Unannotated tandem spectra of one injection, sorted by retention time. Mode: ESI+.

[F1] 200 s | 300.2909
135.1135;0.18 | 149.1342;0.14 | 163.1462;0.11 |
239.9888;0.12 | 247.2408;0.37 | 265.2498;0.65 |
282.2615;0.13 | 283.1747;0.38 | 283.2632;1.00 |
300.2872;0.74

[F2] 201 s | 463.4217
123.1146;0.03 | 301.1467;0.04 | 390.3290;0.11 |
390.3492;0.06 | 405.2394;0.05 | 430.0982;0.04 |
445.3393;0.04 | 445.3663;0.07 | 446.1094;0.14 |
463.4250;1.00

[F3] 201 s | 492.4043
101.1091;0.06 | 102.1276;1.00 | 251.0489;0.05 |
307.1057;0.08 | 362.1843;0.06 | 363.1711;0.21 |
363.1911;0.05 | 419.2394;0.25 | 475.3039;0.51 |
492.4040;0.69

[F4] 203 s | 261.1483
98.9735;1.00 | 99.9805;0.61 | 141.0026;0.53 |
158.9939;0.44 | 159.0267;0.66 | 160.0001;0.69 |
160.0352;0.47 | 177.0779;0.92 | 201.0230;0.63 |
226.1846;0.52

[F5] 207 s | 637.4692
89.0596;0.03 | 133.0843;0.04 | 177.1116;0.03 |
221.1378;0.02 | 341.3341;0.02 | 358.3678;0.02 |
359.3712;0.02 | 628.9550;0.13 | 629.4555;0.06 |
637.4677;1.00

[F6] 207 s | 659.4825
89.0615;0.02 | 133.0864;0.03 | 177.1125;0.03 |
221.1384;0.02 | 301.1420;0.01 | 341.3369;0.01 |
380.3456;0.02 | 650.9667;0.11 | 651.4581;0.04 |
659.4818;1.00

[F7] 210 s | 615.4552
89.0599;0.03 | 133.0855;0.05 | 177.1113;0.04 |
221.1381;0.02 | 341.3436;0.02 | 385.3685;0.01 |
480.7998;0.01 | 606.9428;0.16 | 607.4443;0.06 |
615.4550;1.00

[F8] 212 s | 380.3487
60.0831;0.03 | 102.1278;1.00 | 149.0219;0.03 |
195.1223;0.05 | 251.0449;0.09 | 363.3036;0.05 |
380.3467;0.24

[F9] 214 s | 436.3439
149.0226;0.27 | 167.0347;0.06 | 279.1556;0.04 |
344.3015;0.05 | 377.1306;0.05 | 383.3347;0.03 |
391.2852;0.35 | 401.3403;0.04 | 419.3735;0.13 |
436.3461;1.00

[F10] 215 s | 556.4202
133.0850;0.24 | 223.0964;0.14 | 225.1129;0.19 |
251.0927;0.48 | 269.1030;0.35 | 371.2267;1.00 |
477.3993;0.18 | 521.3893;0.47 | 521.4581;0.14 |
539.4002;0.58

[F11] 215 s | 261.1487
98.9746;1.00 | 99.9780;0.33 | 140.0005;0.39 |
140.9561;0.22 | 141.0044;0.28 | 158.9971;0.34 |
159.0307;0.42 | 159.9964;0.35 | 160.0335;0.40 |
201.0592;0.16

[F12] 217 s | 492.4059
101.1063;0.05 | 102.1277;1.00 | 251.0468;0.06 |
307.1109;0.08 | 363.1748;0.20 | 391.2780;0.04 |
397.0719;0.03 | 419.2390;0.14 | 475.2986;0.35 |
492.4038;0.79

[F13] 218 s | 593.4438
133.0839;0.04 | 315.2259;0.04 | 400.3255;0.05 |
457.2069;0.05 | 458.7957;0.08 | 533.3015;0.05 |
576.3578;0.05 | 576.4120;0.04 | 584.9236;0.21 |
593.4457;1.00

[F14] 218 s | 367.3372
88.1128;0.66 | 89.1150;0.31 | 133.0992;0.03 |
145.1000;0.06 | 157.1001;0.03 | 159.1143;0.07 |
213.1649;0.04 | 280.0970;0.03 | 322.3028;0.03 |
367.3369;1.00

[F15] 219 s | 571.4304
89.0622;0.05 | 177.1131;0.06 | 341.3342;0.04 |
385.3700;0.04 | 413.2605;0.12 | 413.2732;0.03 |
428.2676;0.04 | 562.9214;0.18 | 569.6422;0.03 |
571.4359;1.00

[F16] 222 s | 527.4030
89.0607;0.05 | 133.0849;0.08 | 177.1119;0.06 |
221.1376;0.03 | 384.2359;0.05 | 392.7466;0.03 |
510.3763;0.02 | 518.8901;0.40 | 519.3921;0.05 |
527.4034;1.00

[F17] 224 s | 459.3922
59.0623;0.42 | 69.0474;0.26 | 88.1133;0.06 |
301.1393;0.47 | 353.3188;0.06 | 399.2858;0.04 |
399.3170;0.07 | 442.3267;0.05 | 442.3533;0.13 |
459.3903;1.00

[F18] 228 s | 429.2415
59.0621;0.06 | 88.1147;0.03 | 295.1997;0.02 |
320.3152;0.02 | 379.3649;0.02 | 380.3304;0.02 |
383.3394;0.02 | 412.3400;0.04 | 412.3697;0.01 |
429.2416;1.00

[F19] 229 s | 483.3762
89.0622;0.10 | 133.0858;0.07 | 221.1385;0.08 |
270.2776;0.13 | 340.2076;0.12 | 348.7188;0.07 |
349.2350;0.08 | 442.3334;0.06 | 474.8655;0.42 |
483.3720;1.00

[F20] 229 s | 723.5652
184.0731;0.03 | 256.2651;0.03 | 540.5013;0.14 |
664.4951;0.16 | 723.5649;1.00

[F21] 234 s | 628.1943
223.0629;0.23 | 266.9989;0.22 | 281.0515;0.18 |
341.0181;0.17 | 355.0706;0.92 | 371.1015;1.00 |
429.0887;0.16 | 445.1201;0.25 | 453.3592;0.16 |
628.1949;0.77

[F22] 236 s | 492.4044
101.1087;0.03 | 102.1275;1.00 | 149.0210;0.04 |
251.0504;0.07 | 307.1097;0.08 | 363.1740;0.23 |
391.2818;0.07 | 419.2445;0.14 | 475.2971;0.39 |
492.4043;0.82

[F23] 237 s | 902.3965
649.2126;0.05 | 689.2437;0.06 | 767.2902;0.14 |
807.3217;0.11 | 882.5429;0.02 | 885.3679;1.00 |
886.3694;0.19 | 887.3263;0.05 | 887.7648;0.16 |
902.3948;0.12

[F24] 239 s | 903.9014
690.2478;0.02 | 768.2958;0.06 | 769.2991;0.07 |
808.3271;0.04 | 809.3293;0.05 | 885.3708;0.08 |
886.3730;0.50 | 887.3745;1.00 | 888.3777;0.07 |
903.9008;0.03

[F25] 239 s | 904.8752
769.2974;0.05 | 770.3016;0.04 | 809.3266;0.03 |
810.3314;0.04 | 885.3702;0.28 | 886.3740;0.11 |
887.3757;0.45 | 888.3785;1.00 | 889.3770;0.02 |
904.8713;0.08

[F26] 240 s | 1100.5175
885.3640;0.91 | 886.3651;0.75 | 887.3724;0.11 |
902.3973;0.09 | 903.4050;0.09 | 905.3778;0.16 |
907.3488;1.00 | 908.3481;0.86 | 909.3585;0.10 |
1100.5037;0.32

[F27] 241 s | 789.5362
279.2391;0.09 | 339.2909;1.00 | 353.2737;0.46 |
398.2972;0.24 | 399.2196;0.15 | 603.5259;0.09 |
604.5410;0.38 | 759.2614;0.42 | 759.7448;0.37 |
771.5198;0.18

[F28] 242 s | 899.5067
881.5612;0.05 | 885.3641;0.13 | 885.4166;0.03 |
886.3660;0.05 | 891.3401;0.24 | 891.3787;1.00 |
892.3641;0.20 | 892.3989;0.18 | 892.4245;0.03 |
893.3995;0.16

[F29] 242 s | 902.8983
689.2430;0.04 | 690.2468;0.04 | 767.2899;0.10 |
768.2921;0.11 | 807.3215;0.07 | 808.3241;0.09 |
885.3669;0.76 | 886.3703;1.00 | 887.3715;0.14 |
902.8986;0.05

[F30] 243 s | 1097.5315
391.2855;0.03 | 767.2919;0.04 | 807.3168;0.02 |
885.3697;1.00 | 886.3747;0.29 | 902.3925;0.22 |
902.8937;0.04 | 903.3987;0.05 | 1097.5339;0.02

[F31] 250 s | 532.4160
59.0635;0.03 | 185.1187;0.04 | 227.1282;0.03 |
259.1551;0.12 | 313.2739;0.23 | 327.2982;0.03 |
483.3761;0.04 | 497.3839;1.00 | 515.3967;0.14 |
532.4197;0.53

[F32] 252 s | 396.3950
59.0622;0.96 | 172.0438;0.03 | 295.1915;0.03 |
361.2755;0.04 | 364.3331;0.10 | 378.3410;0.05 |
378.3610;0.05 | 379.3061;0.05 | 379.3440;0.08 |
396.3941;1.00

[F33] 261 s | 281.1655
121.0280;0.04 | 122.0325;0.04 | 123.0308;0.04 |
149.0224;0.64 | 150.0264;0.84 | 151.0275;1.00 |
205.0841;0.08 | 206.0894;0.07 | 207.0905;0.19 |
281.1638;0.26

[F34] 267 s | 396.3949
59.0626;0.79 | 118.0876;0.03 | 295.1952;0.03 |
351.3296;0.03 | 354.3095;0.05 | 361.1907;0.04 |
361.3389;0.05 | 379.3094;0.04 | 379.3616;0.20 |
396.3945;1.00

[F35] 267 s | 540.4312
165.0907;0.12 | 191.1036;0.24 | 211.0975;0.07 |
235.0962;0.09 | 253.1058;0.35 | 271.1111;0.05 |
505.3781;0.10 | 522.4274;0.09 | 523.3973;0.45 |
540.4312;1.00

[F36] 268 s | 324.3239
149.0230;0.14 | 205.0868;0.05 | 223.1068;0.02 |
264.2712;0.03 | 279.1617;0.10 | 282.1829;0.02 |
282.2861;0.02 | 289.1595;0.02 | 307.1835;0.02 |
324.3250;1.00

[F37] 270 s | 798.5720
149.0230;0.16 | 167.0346;0.07 | 184.0726;0.15 |
261.1501;0.04 | 279.1593;0.08 | 391.2839;1.00 |
408.3119;0.05 | 615.5015;0.06 | 739.4800;0.03 |
780.5534;0.60

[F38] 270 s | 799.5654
149.0231;0.13 | 150.0273;0.03 | 167.0326;0.04 |
184.0726;0.08 | 279.1597;0.06 | 391.2835;0.46 |
392.2871;0.42 | 640.5001;0.03 | 781.5594;0.35 |
799.5659;1.00

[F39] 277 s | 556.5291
133.0840;0.03 | 177.1126;0.02 | 283.2639;0.28 |
371.2276;0.14 | 478.3023;0.03 | 496.3068;0.06 |
521.3890;0.04 | 521.4529;0.02 | 539.4109;0.05 |
556.5283;1.00

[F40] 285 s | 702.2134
223.0638;0.13 | 267.0008;0.09 | 281.0511;0.12 |
341.0169;0.21 | 355.0709;0.46 | 371.1016;0.43 |
429.0909;0.33 | 445.1214;0.34 | 667.1761;0.15 |
702.2145;1.00

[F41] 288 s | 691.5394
184.0726;0.03 | 301.1414;0.29 | 413.2657;1.00 |
691.5350;0.17

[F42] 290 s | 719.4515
184.0728;0.61 | 185.0780;0.05 | 301.1421;0.32 |
441.2989;1.00 | 447.3352;0.05 | 465.3439;0.38 |
547.4630;0.06 | 604.5439;0.07 | 701.5659;0.08 |
719.4568;0.56

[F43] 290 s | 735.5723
184.0729;0.10 | 457.2691;0.03 | 550.4683;0.01 |
550.4974;0.01 | 550.5209;0.02 | 576.5085;0.18 |
594.5154;0.02 | 616.1715;0.02 | 717.5251;0.11 |
735.5624;1.00

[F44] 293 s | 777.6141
184.0736;0.03 | 256.2654;0.02 | 339.2926;0.01 |
592.5074;0.01 | 594.5468;0.11 | 602.5343;0.01 |
718.5395;0.11 | 759.5755;0.03 | 777.6088;1.00

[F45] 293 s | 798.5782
149.0235;0.17 | 167.0331;0.05 | 184.0730;0.13 |
261.1507;0.03 | 279.1607;0.08 | 391.2839;1.00 |
408.3092;0.04 | 519.4876;0.03 | 520.4936;0.04 |
780.5562;0.31

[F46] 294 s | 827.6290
184.0728;0.02 | 256.2627;0.02 | 391.2815;0.01 |
392.2891;0.01 | 420.3178;0.01 | 644.5605;0.11 |
768.5517;0.14 | 809.5927;0.02 | 827.6290;1.00

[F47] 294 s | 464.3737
74.0977;0.32 | 149.0218;0.03 | 149.0370;0.03 |
171.1356;0.02 | 419.3134;0.13 | 423.3322;0.06 |
423.3972;0.08 | 447.1255;0.04 | 447.4019;0.14 |
464.3762;1.00

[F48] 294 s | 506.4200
88.1129;0.72 | 123.1184;0.02 | 367.3155;0.04 |
433.3878;0.05 | 433.4082;0.04 | 474.3571;0.02 |
488.4626;0.02 | 489.3130;0.04 | 506.4206;1.00

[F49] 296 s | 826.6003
149.0229;0.06 | 184.0734;0.32 | 275.1649;0.04 |
391.2839;0.28 | 408.3100;0.04 | 419.3176;0.21 |
641.5115;0.05 | 641.5362;0.04 | 739.4293;0.04 |
808.5873;1.00

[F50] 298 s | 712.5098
88.1115;0.05 | 365.2392;0.05 | 413.2741;0.02 |
433.3578;0.02 | 597.4993;0.02 | 653.4154;0.09 |
677.5480;0.02 | 695.4354;0.08 | 695.5347;0.04 |
712.5145;1.00

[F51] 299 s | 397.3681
59.0613;0.41 | 88.1137;0.17 | 113.0614;0.38 |
119.0311;0.48 | 310.2517;0.55 | 352.3507;0.18 |
355.3044;0.14 | 355.3259;0.39 | 361.3491;0.18 |
397.3664;1.00

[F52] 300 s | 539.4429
149.0969;0.09 | 189.0882;0.06 | 191.1080;0.17 |
206.1140;0.05 | 208.1313;0.10 | 234.1088;0.06 |
252.1229;0.25 | 261.1134;0.05 | 522.4201;1.00 |
539.4481;0.44

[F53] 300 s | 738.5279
184.0717;0.10 | 285.2399;0.21 | 311.2587;0.90 |
313.2742;1.00 | 339.2965;0.18 | 549.4932;0.08 |
597.4849;0.09 | 703.4922;0.19 | 721.4961;0.51 |
738.5214;0.91

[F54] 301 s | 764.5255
311.2586;0.73 | 339.2901;0.81 | 375.2502;0.05 |
575.5030;0.10 | 579.5331;0.12 | 623.5057;0.10 |
729.5143;0.10 | 746.5073;0.06 | 747.5195;0.36 |
764.5304;1.00

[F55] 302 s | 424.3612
59.0635;0.68 | 89.0579;0.16 | 133.0881;0.16 |
239.1510;1.00 | 323.2239;0.20 | 364.3563;0.09 |
389.3702;0.12 | 407.3378;0.32 | 407.3534;0.12 |
407.3851;0.09

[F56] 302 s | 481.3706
88.1134;0.03 | 89.1182;0.03 | 117.0384;0.16 |
407.3083;0.04 | 407.3364;0.08 | 420.9706;0.02 |
463.2725;0.02 | 463.3252;0.02 | 463.4366;0.05 |
481.3715;1.00

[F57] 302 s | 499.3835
59.0638;0.13 | 117.0362;0.12 | 221.1303;0.15 |
339.2812;0.20 | 432.3960;0.10 | 439.3443;0.13 |
481.3716;1.00 | 481.4242;0.12 | 482.3879;0.11 |
482.4302;0.30

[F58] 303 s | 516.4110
117.0363;0.11 | 199.1188;0.03 | 339.2877;0.22 |
407.3322;0.12 | 443.3746;0.04 | 481.3703;1.00 |
498.4303;0.03 | 499.3768;0.17

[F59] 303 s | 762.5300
184.0705;0.19 | 573.4879;0.46 | 577.5153;0.37 |
603.5137;0.05 | 603.5457;0.07 | 675.5502;0.07 |
701.4406;0.05 | 744.4941;0.20 | 744.5385;0.06 |
762.5210;1.00

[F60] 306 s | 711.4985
59.0616;0.03 | 319.2184;0.01 | 393.2977;0.02 |
433.3510;0.02 | 520.5099;0.02 | 570.4612;0.01 |
693.5437;0.01 | 693.5939;0.03 | 694.5361;0.02 |
711.5049;1.00

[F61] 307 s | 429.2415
59.0633;0.05 | 88.1103;0.03 | 95.0887;0.03 |
380.3681;0.08 | 383.3258;0.11 | 388.3476;0.03 |
394.2351;0.10 | 412.2369;0.04 | 412.3753;0.15 |
429.2379;1.00

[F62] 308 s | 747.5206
311.2575;0.97 | 313.2737;0.08 | 337.2708;0.07 |
339.2885;1.00 | 575.4933;0.07 | 711.4976;0.04 |
729.5004;0.07 | 729.5302;0.03 | 747.5239;0.64

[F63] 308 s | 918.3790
571.1887;0.04 | 613.8946;0.03 | 783.2567;0.05 |
823.2654;0.02 | 859.4799;0.05 | 859.5101;0.03 |
901.3486;1.00 | 901.4558;0.02 | 918.3764;0.11

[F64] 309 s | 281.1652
121.0257;0.04 | 122.0319;0.03 | 123.0329;0.02 |
149.0230;0.52 | 150.0257;0.76 | 151.0275;1.00 |
205.0847;0.04 | 206.0874;0.07 | 207.0912;0.17 |
281.1662;0.24

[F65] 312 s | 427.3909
101.0623;0.07 | 105.0291;0.15 | 123.1155;0.08 |
184.0717;0.10 | 185.1165;0.08 | 383.1925;0.14 |
410.3311;0.19 | 410.3811;0.20 | 410.4089;0.15 |
427.3913;1.00

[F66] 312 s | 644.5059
213.1094;0.04 | 413.2881;0.05 | 427.2971;0.07 |
459.2812;0.11 | 481.4231;0.20 | 519.4761;0.06 |
581.4473;0.07 | 609.4849;0.11 | 627.4875;0.08 |
644.4976;1.00

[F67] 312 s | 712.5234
184.0726;0.19 | 523.4706;0.50 | 540.4719;0.03 |
571.4590;0.02 | 664.4764;0.02 | 695.4804;0.04 |
695.5640;0.01 | 701.5630;0.10 | 702.5700;0.01 |
712.5292;1.00

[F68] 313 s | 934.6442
471.2362;0.06 | 527.2996;0.10 | 581.2363;0.05 |
637.3006;0.09 | 675.3531;0.05 | 693.3632;0.13 |
731.4167;0.09 | 749.4216;0.23 | 805.4899;0.07 |
934.6421;1.00

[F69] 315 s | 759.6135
184.0724;0.23 | 574.4958;0.02 | 618.5167;0.02 |
701.5611;1.00 | 759.6145;0.24

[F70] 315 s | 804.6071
184.0726;0.11 | 339.2893;0.02 | 340.2939;0.02 |
385.2777;0.01 | 386.2786;0.02 | 413.2654;0.10 |
414.2697;0.12 | 619.5234;0.03 | 786.5368;0.01 |
804.6116;1.00

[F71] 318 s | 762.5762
184.0726;0.15 | 577.5162;0.03 | 603.5353;0.03 |
621.5460;0.09 | 704.5229;1.00 | 762.5705;0.44

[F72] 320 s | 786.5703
184.0731;0.05 | 313.2729;0.04 | 314.2772;0.06 |
315.2809;0.03 | 599.5047;0.14 | 600.5065;0.21 |
601.5126;1.00 | 728.5256;0.20

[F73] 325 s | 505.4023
59.0627;0.26 | 117.0360;0.03 | 432.3793;0.04 |
432.4020;0.01 | 445.2855;0.01 | 459.4527;0.01 |
470.3478;0.02 | 470.3743;0.24 | 503.7780;0.02 |
505.4046;1.00

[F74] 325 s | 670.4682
119.0845;0.20 | 267.2607;0.05 | 385.2888;0.04 |
413.3280;0.10 | 515.3867;0.09 | 533.3527;0.06 |
533.3816;0.24 | 652.4603;0.04 | 653.4386;1.00 |
670.4600;0.56

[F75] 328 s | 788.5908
184.0734;0.14 | 313.2744;0.05 | 599.5056;0.80 |
603.5321;0.04 | 730.5417;1.00 | 771.5214;0.08 |
788.5831;0.36

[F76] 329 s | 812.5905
184.0731;0.14 | 625.5165;0.15 | 626.5198;0.16 |
627.5269;0.88 | 754.5410;1.00

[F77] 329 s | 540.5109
59.0620;0.30 | 165.0909;0.12 | 191.1044;0.30 |
235.0978;0.13 | 253.1073;0.38 | 271.1166;0.10 |
473.4327;0.07 | 523.3710;0.11 | 523.4115;0.74 |
540.5062;1.00

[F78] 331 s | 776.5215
184.0720;0.52 | 281.0520;0.44 | 341.0179;0.43 |
355.0698;1.00 | 371.1005;1.00 | 429.0864;0.49 |
445.1205;0.50 | 593.4551;0.54 | 717.4459;0.49 |
718.5390;0.48

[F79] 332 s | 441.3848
59.0626;0.28 | 104.0692;0.04 | 175.1434;0.03 |
269.2350;0.08 | 383.3079;0.08 | 383.3276;0.09 |
423.3863;0.19 | 423.4071;0.05 | 424.4320;0.32 |
441.3864;1.00

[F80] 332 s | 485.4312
59.0630;0.27 | 313.2715;0.11 | 418.3755;0.05 |
436.3811;0.13 | 450.4126;0.08 | 450.4454;0.11 |
467.3390;0.09 | 468.4213;0.04 | 468.4457;0.05 |
485.4271;1.00

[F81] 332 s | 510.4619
59.0640;0.19 | 461.4187;0.11 | 469.3310;0.25 |
475.4313;0.10 | 475.4519;0.07 | 475.4612;0.13 |
492.4259;0.08 | 493.4130;0.06 | 493.4548;0.32 |
510.4692;1.00

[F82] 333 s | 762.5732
184.0728;0.30 | 308.2937;0.09 | 309.2975;0.09 |
339.2905;0.07 | 575.5040;0.09 | 576.5079;0.13 |
577.5151;0.98 | 621.4842;0.22 | 704.5223;1.00 |
745.5687;0.07

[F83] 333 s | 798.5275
149.0224;0.12 | 184.0725;0.14 | 279.1564;0.05 |
313.2731;0.09 | 391.2865;0.76 | 599.5029;1.00 |
613.5222;0.13 | 626.5209;0.25 | 711.4366;0.10 |
740.5392;0.08

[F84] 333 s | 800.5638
184.0717;0.90 | 339.2861;0.42 | 390.3130;0.45 |
392.2893;0.55 | 599.5045;0.65 | 600.5101;1.00 |
601.5157;0.64 | 680.5455;0.58 | 740.5199;0.45 |
742.5340;0.61

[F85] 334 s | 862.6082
184.0733;0.11 | 520.5102;0.04 | 585.5163;0.04 |
602.5229;0.07 | 802.4564;0.02 | 804.5541;1.00 |
844.6098;0.05 | 862.5964;0.23

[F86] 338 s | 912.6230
184.0722;0.10 | 339.2860;0.03 | 635.5415;0.16 |
780.5287;0.03 | 854.5637;1.00 | 876.5608;0.06 |
894.5978;0.06 | 895.5580;0.06 | 912.6259;0.70

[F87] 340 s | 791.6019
184.0728;0.05 | 339.2896;1.00 | 601.5186;0.03 |
602.5198;0.27 | 603.5233;0.02 | 704.5861;0.02 |
757.5317;0.09 | 775.5438;0.31

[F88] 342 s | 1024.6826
264.2682;0.19 | 502.5017;0.08 | 520.5079;1.00 |
538.5194;0.22 | 682.5363;0.08 | 844.6074;0.17 |
862.6292;0.16 | 1006.6591;0.94 | 1006.7248;0.14 |
1024.6844;0.54

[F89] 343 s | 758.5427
184.0732;0.09 | 185.0756;0.03 | 186.0775;0.01 |
339.2897;0.43 | 340.2932;0.36 | 573.4933;0.01 |
617.5049;0.01 | 740.5279;0.11 | 758.5526;1.00

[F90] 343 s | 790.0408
184.0723;0.44 | 339.2933;0.05 | 577.5355;0.04 |
601.5200;0.34 | 605.5387;0.04 | 605.5658;0.05 |
703.5743;1.00 | 704.5930;0.05 | 732.5258;0.05 |
772.5237;0.07

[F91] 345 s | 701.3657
125.0073;0.11 | 184.0738;1.00 | 519.4929;0.03 |
521.4990;0.03 | 683.5257;0.07

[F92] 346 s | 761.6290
184.0728;0.25 | 576.5088;0.02 | 577.5184;0.05 |
703.5756;1.00 | 761.6281;0.15

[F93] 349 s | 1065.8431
184.0734;0.15 | 542.4916;0.04 | 666.4803;0.12 |
703.5765;1.00 | 704.5793;0.24 | 706.5340;0.03 |
725.5579;0.75 | 726.5582;0.15 | 1065.8435;0.32

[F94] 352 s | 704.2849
124.9992;0.04 | 184.0728;1.00 | 185.0759;0.29 |
686.5676;0.08 | 702.3295;0.03

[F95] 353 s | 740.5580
184.0726;0.17 | 313.2712;0.02 | 314.2784;0.02 |
315.2791;0.01 | 551.5038;0.13 | 597.4891;0.03 |
598.4899;0.05 | 599.4935;0.39 | 723.5194;0.01 |
740.5483;1.00

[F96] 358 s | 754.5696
146.9804;0.11 | 549.4866;0.26 | 571.4680;0.70 |
695.4609;1.00

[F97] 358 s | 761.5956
184.0736;0.06 | 576.5068;0.16 | 577.5178;1.00 |
578.5200;0.03 | 703.5708;0.10

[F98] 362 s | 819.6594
184.0732;0.11 | 732.5534;1.00 | 761.5745;0.05

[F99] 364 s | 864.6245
184.0730;0.10 | 522.5246;0.07 | 540.5334;0.15 |
679.5657;0.02 | 806.5703;1.00 | 864.6273;0.30

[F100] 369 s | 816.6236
184.0733;0.13 | 627.5341;0.04 | 758.5721;1.00 |
816.6196;0.23

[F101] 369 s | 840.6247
184.0731;0.11 | 653.5510;0.02 | 654.5535;0.04 |
655.5598;0.22 | 782.5717;1.00

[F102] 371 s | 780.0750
146.9816;0.07 | 184.0732;0.12 | 575.5035;0.15 |
591.5352;1.00 | 597.4855;0.62 | 721.4790;0.85 |
758.5728;0.09 | 759.5767;0.13 | 760.5734;0.07 |
763.5444;0.08

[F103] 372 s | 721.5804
184.0726;1.00 | 185.0759;0.20 | 359.2577;0.14 |
361.2731;0.02 | 364.2608;0.08 | 581.4906;0.06 |
719.2450;0.02

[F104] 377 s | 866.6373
184.0739;0.11 | 808.5892;1.00 | 866.6375;0.26

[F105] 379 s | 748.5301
184.0727;0.12 | 185.0755;0.04 | 359.2578;0.20 |
361.2737;0.30 | 388.2611;0.22 | 390.2766;0.14 |
484.2814;0.03 | 607.5084;0.22 | 730.5169;0.03 |
748.5391;1.00

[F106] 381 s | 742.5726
184.0732;0.04 | 313.2746;0.05 | 314.2775;0.07 |
315.2817;0.04 | 599.5054;0.11 | 600.5096;0.17 |
601.5109;1.00

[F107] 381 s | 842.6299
184.0732;0.17 | 784.5881;0.55 | 842.6302;1.00

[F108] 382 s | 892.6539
184.0721;0.12 | 834.6014;1.00 | 892.6490;0.55

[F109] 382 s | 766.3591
184.0724;0.12 | 203.1789;0.02 | 330.2796;0.03 |
339.2888;0.17 | 581.5419;0.02 | 623.5253;0.03 |
625.5182;1.00 | 627.1562;0.02 | 764.0988;0.03

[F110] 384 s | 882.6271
605.5518;1.00 | 865.5826;0.12

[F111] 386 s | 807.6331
184.0723;0.25 | 185.0770;0.01 | 623.5008;0.01 |
651.5305;0.01 | 734.5765;0.05 | 789.6169;0.01 |
807.6350;1.00

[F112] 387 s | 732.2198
184.0724;1.00 | 185.0753;0.18 | 714.6004;0.05 |
730.2750;0.02

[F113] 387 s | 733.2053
184.0724;1.00 | 185.0754;0.27 | 186.0764;0.10 |
715.6092;0.03

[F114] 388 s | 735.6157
86.0972;0.05 | 124.9996;0.11 | 184.0724;1.00 |
184.8568;0.08 | 184.9664;0.04 | 185.0741;0.63 |
479.3341;0.04 | 496.3414;0.05 | 497.3448;0.08 |
733.2286;0.23

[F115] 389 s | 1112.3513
184.0715;0.06 | 573.4781;0.02 | 697.4777;0.06 |
734.5712;0.94 | 735.5786;0.21 | 756.5524;1.00 |
757.5560;0.24 | 1112.3480;0.24

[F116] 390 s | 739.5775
184.0736;0.08 | 185.0763;0.04 | 186.0770;0.05 |
187.0828;0.02 | 188.0814;0.01 | 313.2765;0.01 |
598.5247;0.04 | 599.5037;0.13 | 739.5823;1.00

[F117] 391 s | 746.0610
124.9993;0.03 | 184.0739;1.00 | 185.0769;0.20 |
186.0779;0.06 | 603.5368;0.02 | 604.5323;0.03 |
605.5378;0.05 | 697.4847;0.02 | 734.5757;0.12 |
735.5750;0.10

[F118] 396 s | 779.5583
478.3293;0.15 | 504.3452;0.17 | 505.3576;0.02 |
577.5201;0.08 | 638.4319;0.03 | 638.5292;0.02 |
651.4454;0.04 | 651.9468;0.02 | 760.5928;0.03 |
779.5626;1.00

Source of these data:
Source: Mus musculus
Material: macrophages
Method: QTOF positive mode
Genotype: RAGE knockout
Treatment: palmitate + oleate
Project: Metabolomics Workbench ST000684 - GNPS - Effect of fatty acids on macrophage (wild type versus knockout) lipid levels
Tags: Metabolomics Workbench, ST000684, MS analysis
